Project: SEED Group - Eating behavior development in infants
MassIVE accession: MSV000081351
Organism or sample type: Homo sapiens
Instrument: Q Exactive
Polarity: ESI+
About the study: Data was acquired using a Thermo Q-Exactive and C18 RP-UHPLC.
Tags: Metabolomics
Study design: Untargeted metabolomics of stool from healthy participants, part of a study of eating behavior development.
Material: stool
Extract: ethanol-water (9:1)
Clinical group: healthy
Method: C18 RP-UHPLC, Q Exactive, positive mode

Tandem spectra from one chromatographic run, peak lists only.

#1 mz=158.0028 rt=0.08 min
large at m/z 97.0075 106.9919 125.0024.
medium at m/z 78.9971 128.9506.
small at m/z 55.9348 88.9684 135.9453 146.9612 153.9558.

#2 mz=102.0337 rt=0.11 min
large at m/z 56.9652 79.0180.
medium at m/z 84.9597 88.0231 97.0075.
small at m/z 55.0547 60.0448 60.9581 70.0128 78.9972.

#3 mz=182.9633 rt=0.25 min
large at m/z 113.9637 123.0440 136.0757 165.0546.
medium at m/z 119.0492 131.9742 137.0792 147.0441.
small at m/z 62.9821 91.0542.

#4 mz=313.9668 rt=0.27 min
large at m/z 178.0240.
medium at m/z 134.0188 162.0502 177.9889 186.9433 245.9543.
small at m/z 62.9821 90.9766 120.0031 229.9807.

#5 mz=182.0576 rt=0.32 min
large at m/z 113.9636 123.0435 131.9742 136.0757 165.0546 182.0574.
medium at m/z 119.0491 141.9585 147.0440 159.9691.

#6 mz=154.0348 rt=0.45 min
large at m/z 102.0219 107.0008 130.0166.
medium at m/z 72.9374 113.9637 120.0324 131.0193 136.0757 144.0292 148.0270.

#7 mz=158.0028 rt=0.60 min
large at m/z 97.0076 106.9919 125.0025.
small at m/z 55.9348 78.9971 112.0756 112.1120 128.9506 135.9453 146.9612.

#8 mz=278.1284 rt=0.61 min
large at m/z 259.1150.
medium at m/z 236.9492 260.1186 278.1272.
small at m/z 116.0705 136.0757 163.0282 213.9227 233.0701 236.0131.

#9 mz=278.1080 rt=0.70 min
large at m/z 259.1150.
medium at m/z 116.0706 136.0757 213.9227 236.9491 260.1183.
small at m/z 84.9597 163.0282 233.0689 274.9176.

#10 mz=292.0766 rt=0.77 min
large at m/z 177.0434 259.1148.
medium at m/z 56.9652 133.0171 151.0277 221.0697 247.0849 260.1182.
small at m/z 189.0434 207.0542.

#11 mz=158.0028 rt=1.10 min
large at m/z 97.0075 106.9918 125.0024.
medium at m/z 128.9506.
small at m/z 55.9348 78.9971 84.9597 135.9452 146.9612 153.9558.

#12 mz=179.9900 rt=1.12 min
large at m/z 174.9848.
medium at m/z 108.0443 152.0705.
small at m/z 84.9597 111.9683 112.0757 129.9789 134.0599 156.9743 162.0913.

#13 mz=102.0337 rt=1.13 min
large at m/z 56.9652 79.0179.
medium at m/z 70.0128 84.9597 88.0231.
small at m/z 60.9580 97.0075.

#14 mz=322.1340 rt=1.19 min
large at m/z 303.1406.
medium at m/z 304.1440.
small at m/z 163.0280 207.0548 233.0699 263.1356 277.0940.

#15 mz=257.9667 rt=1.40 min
large at m/z 234.9513.
medium at m/z 257.9671.
small at m/z 84.9597 230.9296 235.9507 248.9401 252.9617.

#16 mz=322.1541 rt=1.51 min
large at m/z 303.1405.
medium at m/z 263.1354 304.1439.
small at m/z 233.0695 239.0258 261.1310 262.1336 264.1380 277.0960 305.1471.

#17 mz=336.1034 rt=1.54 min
large at m/z 163.0277 177.0433 207.0539 233.0694 251.0798 303.1405 336.1055.
medium at m/z 277.0943 290.8963 304.1441.

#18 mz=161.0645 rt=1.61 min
large at m/z 84.9597 113.9636.
medium at m/z 72.9373 102.9701 131.9742 139.0514 161.0642.
small at m/z 90.9476 120.9807 143.9969.

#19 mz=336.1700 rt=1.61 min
large at m/z 303.1405.
medium at m/z 304.1438 336.1704.
small at m/z 290.8960 294.9183 305.1445 308.9065 317.1191.

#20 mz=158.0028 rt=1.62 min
large at m/z 97.0075 106.9918 125.0024.
medium at m/z 55.9348 128.9506 146.9612.
small at m/z 78.9971 84.9597 135.9453 153.9558.

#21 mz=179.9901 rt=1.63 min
large at m/z 174.9848.
medium at m/z 84.9597 108.0443 111.9682 120.0807 152.0704 162.0912.
small at m/z 112.0755 134.0598 156.9740.

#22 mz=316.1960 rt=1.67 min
large at m/z 87.0440.
medium at m/z 175.0964 216.1229.
small at m/z 89.0597 116.1068 123.1165 131.0701 159.0649 176.0904 263.1487.

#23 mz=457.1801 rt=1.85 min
large at m/z 393.2093 457.1818.
medium at m/z 87.0440.
small at m/z 70.0652 81.0703 214.2639 298.9347 439.1701.

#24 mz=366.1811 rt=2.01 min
large at m/z 347.1675 348.1711 366.1806.
small at m/z 90.9765 233.0694 285.8743 315.8847 321.1194 343.8799 349.1735.

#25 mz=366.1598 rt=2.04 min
large at m/z 347.1675 366.1593.
medium at m/z 207.0541 233.0694 348.1707.
small at m/z 90.9766 163.0280 251.0796 277.0945 321.1186.

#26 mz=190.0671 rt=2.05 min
large at m/z 139.0515 161.0647 190.0673.
medium at m/z 84.9597 126.0437 152.0592 168.0543 175.9553.
small at m/z 117.0384 146.0411.

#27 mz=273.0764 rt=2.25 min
large at m/z 84.9597 232.9279 250.9383.
medium at m/z 137.0573 158.9277 176.9383 195.0628 204.9330 214.9170 273.0726.

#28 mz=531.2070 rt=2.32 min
large at m/z 437.2353.
medium at m/z 438.2393 451.2141 467.2449 531.2095.
small at m/z 73.0286 89.0595 133.0858 393.2076 459.2175.

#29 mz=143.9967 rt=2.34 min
large at m/z 84.9597.
medium at m/z 102.9701 120.9807.
small at m/z 56.9652 79.0180 98.0963 99.0439 120.0235 121.9660 122.0191.

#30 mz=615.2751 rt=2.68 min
large at m/z 525.2876 615.2703.
small at m/z 79.0543 81.0333 83.0493 133.0856 316.3278 526.2883 533.2922 597.2726.

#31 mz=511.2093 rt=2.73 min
large at m/z 511.2102.
medium at m/z 207.0540 233.0694.
small at m/z 163.0277 189.0431 221.0694 251.0799 277.0948 409.1743 453.2062.

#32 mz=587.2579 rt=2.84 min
large at m/z 207.0539 233.0695 277.0952 541.2528.
medium at m/z 163.0278 189.0434 251.0799 321.1216 542.2558.
small at m/z 497.2267.

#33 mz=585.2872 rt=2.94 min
large at m/z 585.2893.
small at m/z 163.0283 189.0441 207.0537 233.0696 251.0802 277.0954 485.3024 526.2914.

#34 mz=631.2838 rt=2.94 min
large at m/z 207.0540 233.0694 251.0799 277.0952 585.2794.
medium at m/z 163.0276 189.0433 321.1217 365.1483 586.2819.

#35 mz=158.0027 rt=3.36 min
large at m/z 97.0075 106.9919 125.0024.
small at m/z 55.9348 56.9652 78.9971 112.1119 124.0462 128.9507 146.9611.

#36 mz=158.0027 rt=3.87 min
large at m/z 97.0075 106.9918 125.0024.
small at m/z 78.9971.

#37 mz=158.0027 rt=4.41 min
large at m/z 97.0075 106.9918 125.0024.
small at m/z 56.9652 78.9971 98.9753 112.1119 116.9858 134.9961.

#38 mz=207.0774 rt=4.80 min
large at m/z 84.9597 143.9967 184.9692.
medium at m/z 102.9702 125.9862.
small at m/z 98.9752 116.9858 120.9807 134.9963 174.9849.

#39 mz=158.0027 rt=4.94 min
large at m/z 97.0075 106.9919 125.0025.
small at m/z 56.9652 57.0703 78.9971 102.0912 112.0755 112.1120 128.9506.

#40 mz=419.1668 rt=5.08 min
large at m/z 373.1350 391.1460.
medium at m/z 409.1564.
small at m/z 163.0275 221.1533 337.1116 355.1244 374.1387 392.1492 414.1617.

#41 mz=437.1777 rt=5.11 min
large at m/z 391.1462.
medium at m/z 373.1353 392.1494 409.1568 414.1638.
small at m/z 171.1380 337.1115 355.1253 396.1516 432.1758.

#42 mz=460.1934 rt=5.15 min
large at m/z 391.1462.
medium at m/z 373.1353 414.1620.
small at m/z 337.1117 392.1493 396.1513 409.1566.

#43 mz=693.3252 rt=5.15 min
large at m/z 391.1462.
medium at m/z 373.1359 409.1566 573.3284.
small at m/z 89.0597 232.9790 250.9899 392.1497 555.3184 671.2969.

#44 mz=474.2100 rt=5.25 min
large at m/z 387.1512 405.1619.
medium at m/z 428.1776.
small at m/z 351.1276 369.1399 388.1544 406.1651 410.1671 423.1723.

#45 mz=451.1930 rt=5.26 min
large at m/z 405.1617.
medium at m/z 387.1510 423.1734 428.1796.
small at m/z 351.1278 369.1398 388.1535 406.1654 410.1660 446.1911.

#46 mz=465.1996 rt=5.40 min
large at m/z 419.1680.
medium at m/z 401.1573 424.1733 442.1842.
small at m/z 89.0597 171.1379 373.1630 391.1743 420.1714 437.1796.

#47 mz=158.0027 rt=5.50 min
large at m/z 97.0075 106.9918 125.0024.
small at m/z 78.9971 148.0183.

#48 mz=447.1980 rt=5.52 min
large at m/z 401.1668 419.1773.
medium at m/z 383.1555 437.1877.
small at m/z 365.1437 392.1615 401.6687 402.1710 420.1805 442.1937.

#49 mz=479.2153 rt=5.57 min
large at m/z 433.1832.
medium at m/z 415.1723 438.1888 456.1991.
small at m/z 81.0699 93.0697 95.0854 119.0854 203.1791 434.1863.

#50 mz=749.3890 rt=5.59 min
large at m/z 401.1668 419.1773.
medium at m/z 89.0596 185.1535 250.9894 420.1805 437.1876 629.3919.
small at m/z 232.9786 611.3826.

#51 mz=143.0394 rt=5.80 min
large at m/z 79.0180 88.0231.
medium at m/z 70.0128 120.0235.
small at m/z 56.9652 84.9597 97.0076.

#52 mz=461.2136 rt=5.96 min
large at m/z 415.1823 433.1928.
medium at m/z 379.1591 397.1712 406.1771 434.1961.
small at m/z 406.6790 415.6836 416.1854 451.2030.

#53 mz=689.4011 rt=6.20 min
large at m/z 213.1848.
medium at m/z 89.0597 133.0858 214.1881.
small at m/z 57.0703 71.0857 73.0650 87.0441 95.0854 177.1122.

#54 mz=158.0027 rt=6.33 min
large at m/z 97.0075 106.9919 125.0024.
small at m/z 78.9971 102.0913 112.0757 112.1120 148.0184.

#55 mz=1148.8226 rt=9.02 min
large at m/z 227.2006.
medium at m/z 199.1691 255.2316.
small at m/z 57.0703 67.0545 89.0596 95.0854 171.1379 228.2038 283.2620.

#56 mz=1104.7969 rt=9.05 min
large at m/z 227.2006.
medium at m/z 199.1691 255.2316.
small at m/z 57.0703 71.0857 89.0597 95.0855 228.2038.

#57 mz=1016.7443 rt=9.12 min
large at m/z 227.2005.
medium at m/z 199.1690 255.2315.
small at m/z 57.0703 89.0596 95.0854 228.2038.

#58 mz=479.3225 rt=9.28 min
large at m/z 98.9841 479.3232.
medium at m/z 124.9374 311.1342.
small at m/z 162.0987 171.9046.

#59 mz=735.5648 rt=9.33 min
large at m/z 227.2006.
medium at m/z 171.1378 228.2037 283.2612.
small at m/z 199.1687 255.2315.

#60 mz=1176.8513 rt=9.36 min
large at m/z 227.2005 255.2315.
medium at m/z 199.1689.
small at m/z 57.0703 81.0698 89.0595 95.0854 228.2041 256.2358 283.2631.

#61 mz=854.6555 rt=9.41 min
large at m/z 185.1536 199.1694 213.1853 227.2001 241.2162 255.2316 283.2624.
medium at m/z 59.0495 228.2020 269.2464.

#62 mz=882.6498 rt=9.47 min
large at m/z 227.2005.
medium at m/z 87.0440 199.1327 215.1278 255.2314.
small at m/z 171.1377 199.1688 228.2038 283.2627 285.2044.

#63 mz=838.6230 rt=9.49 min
large at m/z 227.2004 255.2314.
medium at m/z 199.1686.
small at m/z 59.0495 87.0441 199.1324 215.1279 228.2043 256.2348 283.2623.
